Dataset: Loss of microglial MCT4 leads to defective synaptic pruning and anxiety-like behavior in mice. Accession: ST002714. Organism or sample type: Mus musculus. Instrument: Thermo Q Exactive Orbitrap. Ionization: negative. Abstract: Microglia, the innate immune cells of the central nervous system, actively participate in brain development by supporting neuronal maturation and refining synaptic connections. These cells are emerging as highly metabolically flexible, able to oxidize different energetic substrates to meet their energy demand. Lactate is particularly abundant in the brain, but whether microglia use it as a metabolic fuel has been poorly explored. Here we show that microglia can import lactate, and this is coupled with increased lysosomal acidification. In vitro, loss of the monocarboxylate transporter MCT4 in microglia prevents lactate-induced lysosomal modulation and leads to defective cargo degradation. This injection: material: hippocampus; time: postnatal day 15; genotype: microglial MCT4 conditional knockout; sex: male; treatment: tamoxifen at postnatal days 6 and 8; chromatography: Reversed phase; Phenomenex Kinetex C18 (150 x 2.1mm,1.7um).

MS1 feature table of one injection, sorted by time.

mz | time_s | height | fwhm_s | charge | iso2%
98.396 | 150 | 7.8e3 | 3 | - | -
276.029 | 150 | 7.4e3 | 22 | - | -
470.286 | 150 | 6.5e3 | 32 | - | -
115.075 | 150 | 5.5e3 | 36 | - | -
375.313 | 150 | 4.7e3 | 3 | - | -
125.059 | 150 | 4.7e3 | 27 | - | -
156.000 | 150 | 4.0e3 | 4 | - | -
127.075 | 150 | 4.0e3 | 11 | - | -
98.508 | 150 | 3.6e3 | 2 | - | -
819.594 | 150 | 7.0e3 | 15 | - | -
239.092 | 150 | 5.3e3 | 39 | - | -
404.328 | 150 | 4.7e3 | 35 | - | -
580.360 | 150 | 4.4e3 | 19 | - | -
524.278 | 151 | 5.9e4 | 4 | 1 | -
423.270 | 151 | 1.1e4 | 21 | - | -
775.546 | 151 | 8.1e3 | 39 | - | -
125.899 | 151 | 7.7e3 | 8 | - | -
223.118 | 151 | 5.0e3 | 3 | - | -
393.286 | 151 | 4.6e3 | 5 | - | -
462.351 | 151 | 4.0e3 | 6 | - | -
283.118 | 151 | 3.3e3 | 5 | - | -
840.575 | 152 | 8.6e4 | 34 | 1 | 13
387.293 | 152 | 4.3e4 | 52 | 1 | -
121.028 | 152 | 4.3e4 | 11 | - | -
866.590 | 152 | 3.4e4 | 11 | 1 | 20
864.576 | 152 | 3.2e4 | 32 | - | -
528.272 | 152 | 3.1e4 | 3 | 1 | -
449.294 | 152 | 2.6e4 | 37 | 1 | -
124.006 | 152 | 1.9e4 | 29 | - | -
97.328 | 152 | 1.9e4 | 72 | - | -
378.293 | 152 | 8.9e3 | 33 | - | -
527.253 | 152 | 8.1e3 | 21 | - | -
539.325 | 152 | 7.8e3 | 8 | - | -
481.301 | 152 | 6.6e3 | 27 | - | -
890.590 | 152 | 6.5e3 | 11 | - | -
612.385 | 152 | 6.4e3 | 43 | - | -
466.309 | 152 | 6.0e3 | 37 | - | -
740.517 | 152 | 5.8e3 | 16 | - | -
835.531 | 152 | 5.7e3 | 34 | - | -
134.864 | 152 | 5.7e3 | 5 | - | -
152.001 | 152 | 5.1e3 | 10 | - | -
525.201 | 152 | 5.1e3 | 8 | - | -
125.023 | 152 | 5.0e3 | 9 | - | -
97.578 | 152 | 4.8e3 | 32 | - | -
882.527 | 152 | 4.8e3 | 29 | - | -
97.064 | 152 | 4.7e3 | 18 | - | -
237.098 | 152 | 4.1e3 | 4 | - | -
845.609 | 152 | 4.0e3 | 3 | - | -
135.044 | 152 | 3.8e3 | 9 | - | -
137.023 | 152 | 3.3e3 | 3 | - | -
93.824 | 152 | 3.2e3 | 16 | - | -
828.566 | 152 | 3.1e3 | 7 | - | -
125.899 | 153 | 8.5e3 | 6 | - | -
219.175 | 153 | 5.2e3 | 29 | - | -
148.062 | 153 | 4.7e3 | 6 | - | -
197.082 | 153 | 4.5e3 | 13 | - | -
93.008 | 153 | 8.7e4 | 4 | - | -
108.019 | 153 | 7.8e4 | 6 | - | -
116.024 | 153 | 5.3e4 | 4 | - | -
117.019 | 153 | 4.4e4 | 4 | - | -
118.003 | 153 | 4.4e4 | 3 | - | -
104.024 | 153 | 4.0e4 | 4 | - | -
107.024 | 153 | 3.6e4 | 4 | - | -
89.013 | 153 | 2.0e4 | 6 | - | -
174.077 | 153 | 9.2e3 | 3 | - | -
82.016 | 153 | 6.6e3 | 4 | - | -
158.071 | 153 | 6.5e3 | 4 | - | -
98.011 | 153 | 5.8e3 | 9 | - | -
214.073 | 153 | 5.7e3 | 3 | - | -
239.105 | 153 | 4.9e3 | 6 | - | -
243.087 | 153 | 4.3e3 | 15 | - | -
339.209 | 154 | 8.7e4 | 2 | - | -
399.220 | 154 | 5.2e4 | 2 | - | -
557.496 | 154 | 4.0e4 | 2 | 1 | -
341.206 | 154 | 2.8e4 | 2 | - | -
323.189 | 154 | 7.7e3 | 3 | - | -
99.018 | 154 | 6.8e4 | 6 | - | -
69.008 | 154 | 3.9e4 | 6 | - | -
100.998 | 154 | 3.6e4 | 6 | - | -
155.035 | 154 | 3.5e4 | 3 | - | -
133.014 | 154 | 3.3e4 | 3 | - | -
132.019 | 154 | 3.2e4 | 6 | - | -
143.035 | 154 | 3.1e4 | 3 | - | -
97.003 | 154 | 2.7e4 | 7 | - | -
94.003 | 154 | 2.6e4 | 6 | - | -
102.008 | 154 | 2.5e4 | 7 | - | -
65.997 | 154 | 2.4e4 | 5 | - | -
174.041 | 154 | 2.3e4 | 3 | - | -
80.000 | 154 | 2.2e4 | 4 | - | -
107.011 | 154 | 1.9e4 | 6 | - | -
138.030 | 154 | 1.9e4 | 6 | - | -
163.025 | 154 | 1.8e4 | 6 | - | -
119.035 | 154 | 1.8e4 | 8 | - | -
109.003 | 154 | 1.7e4 | 5 | - | -
103.016 | 154 | 1.7e4 | 4 | - | -
171.030 | 154 | 1.7e4 | 3 | - | -
121.998 | 154 | 1.6e4 | 4 | - | -
150.030 | 154 | 1.5e4 | 5 | - | -
136.014 | 154 | 1.5e4 | 6 | - | -
132.030 | 154 | 1.5e4 | 5 | - | -
123.019 | 154 | 1.4e4 | 6 | - | -
135.066 | 154 | 1.4e4 | 4 | - | -
79.016 | 154 | 1.1e4 | 5 | - | -
160.014 | 154 | 1.1e4 | 4 | - | -
79.029 | 154 | 1.1e4 | 6 | - | -
67.029 | 154 | 9.7e3 | 3 | - | -
151.025 | 154 | 9.2e3 | 7 | - | -
187.073 | 154 | 6.9e3 | 7 | - | -
72.991 | 154 | 6.7e3 | 7 | - | -
178.061 | 154 | 6.5e3 | 11 | - | -
162.077 | 154 | 5.8e3 | 5 | - | -
105.019 | 154 | 5.8e3 | 3 | - | -
96.019 | 154 | 5.7e3 | 4 | - | -
133.059 | 154 | 5.5e3 | 10 | - | -
119.047 | 154 | 4.9e3 | 4 | - | -
85.003 | 154 | 4.8e3 | 5 | - | -
199.061 | 154 | 4.7e3 | 20 | - | -
92.032 | 154 | 4.6e3 | 3 | - | -
140.009 | 154 | 3.8e3 | 3 | - | -
359.171 | 155 | 5.0e3 | 6 | - | -
844.547 | 155 | 3.1e3 | 4 | - | -
329.248 | 155 | 8.6e4 | 2 | - | -
345.155 | 155 | 3.7e3 | 18 | - | -
298.156 | 155 | 3.7e3 | 4 | - | -
87.044 | 155 | 3.3e3 | 9 | - | -
125.023 | 156 | 5.3e3 | 13 | - | -
362.282 | 156 | 4.9e3 | 14 | - | -
160.934 | 156 | 4.4e3 | 20 | - | -
169.086 | 156 | 4.3e3 | 29 | - | -
470.287 | 156 | 3.9e3 | 5 | - | -
151.039 | 156 | 3.4e3 | 5 | - | -
273.098 | 156 | 3.1e3 | 6 | - | -
851.563 | 157 | 3.7e3 | 5 | - | -
257.103 | 157 | 6.6e3 | 21 | - | -
311.296 | 157 | 6.0e3 | 4 | - | -
347.262 | 157 | 4.9e3 | 14 | - | -
259.118 | 157 | 4.9e3 | 12 | - | -
143.106 | 157 | 4.8e3 | 29 | - | -
171.138 | 157 | 4.5e3 | 5 | - | -
271.119 | 157 | 4.3e3 | 18 | - | -
425.268 | 157 | 3.3e3 | 9 | - | -
561.436 | 157 | 3.2e3 | 10 | - | -
135.893 | 158 | 5.0e4 | 9 | - | -
583.512 | 158 | 4.5e4 | 4 | 1 | -
500.278 | 158 | 4.5e4 | 4 | 1 | -
121.028 | 158 | 4.0e4 | 16 | - | -
132.899 | 158 | 2.4e4 | 3 | - | -
390.301 | 158 | 2.1e4 | 4 | - | -
137.890 | 158 | 1.7e4 | 20 | - | -
349.204 | 158 | 1.4e4 | 3 | - | -
797.532 | 158 | 1.3e4 | 3 | 1 | -
480.309 | 158 | 9.2e3 | 13 | - | -
810.505 | 158 | 8.2e3 | 10 | - | -
393.311 | 158 | 6.5e3 | 52 | - | -
241.108 | 158 | 6.1e3 | 40 | - | -
156.990 | 158 | 5.2e3 | 21 | - | -
429.213 | 158 | 4.6e3 | 22 | - | -
158.870 | 158 | 4.5e3 | 4 | - | -
301.129 | 158 | 4.5e3 | 10 | - | -
127.896 | 158 | 4.5e3 | 27 | - | -
138.889 | 158 | 4.3e3 | 9 | - | -
299.223 | 158 | 4.2e3 | 3 | - | -
113.059 | 158 | 3.4e3 | 3 | - | -
226.996 | 158 | 5.9e3 | 19 | - | -
236.971 | 158 | 4.9e3 | 29 | - | -
204.088 | 158 | 4.3e3 | 3 | - | -
117.054 | 158 | 4.2e3 | 20 | - | -
111.007 | 158 | 3.7e3 | 12 | - | -
132.953 | 159 | 3.7e3 | 5 | - | -
239.059 | 159 | 2.4e4 | 2 | - | -
223.028 | 159 | 1.0e4 | 2 | - | -
213.149 | 159 | 3.2e3 | 6 | - | -
108.019 | 160 | 5.3e4 | 3 | - | -
609.528 | 160 | 4.0e4 | 2 | 1 | -
104.024 | 160 | 2.7e4 | 3 | - | -
158.071 | 160 | 5.5e3 | 7 | - | -
153.091 | 160 | 3.3e3 | 9 | - | -
85.028 | 161 | 6.1e3 | 26 | - | -
99.044 | 161 | 5.2e3 | 35 | - | -
227.068 | 161 | 4.5e3 | 8 | - | -
129.091 | 161 | 4.5e3 | 18 | - | -
389.260 | 161 | 4.7e3 | 9 | - | -
243.123 | 161 | 4.0e3 | 27 | - | -
554.346 | 162 | 3.1e4 | 13 | - | -
415.306 | 162 | 2.7e4 | 2 | - | -
469.291 | 162 | 5.7e3 | 6 | - | -
156.997 | 162 | 4.0e3 | 17 | - | -
723.515 | 162 | 3.3e3 | 10 | - | -
389.521 | 162 | 3.2e3 | 5 | - | -
540.330 | 162 | 8.8e3 | 11 | - | -
614.358 | 162 | 8.3e3 | 5 | - | -
125.899 | 162 | 8.0e3 | 7 | - | -
273.134 | 162 | 5.9e3 | 36 | - | -
252.100 | 162 | 5.1e3 | 6 | - | -
158.054 | 162 | 5.0e3 | 8 | - | -
148.033 | 162 | 4.6e3 | 7 | - | -
225.113 | 162 | 4.0e3 | 6 | - | -
642.573 | 162 | 3.8e3 | 5 | - | -
221.066 | 162 | 3.7e3 | 7 | - | -
548.425 | 162 | 3.7e3 | 4 | - | -
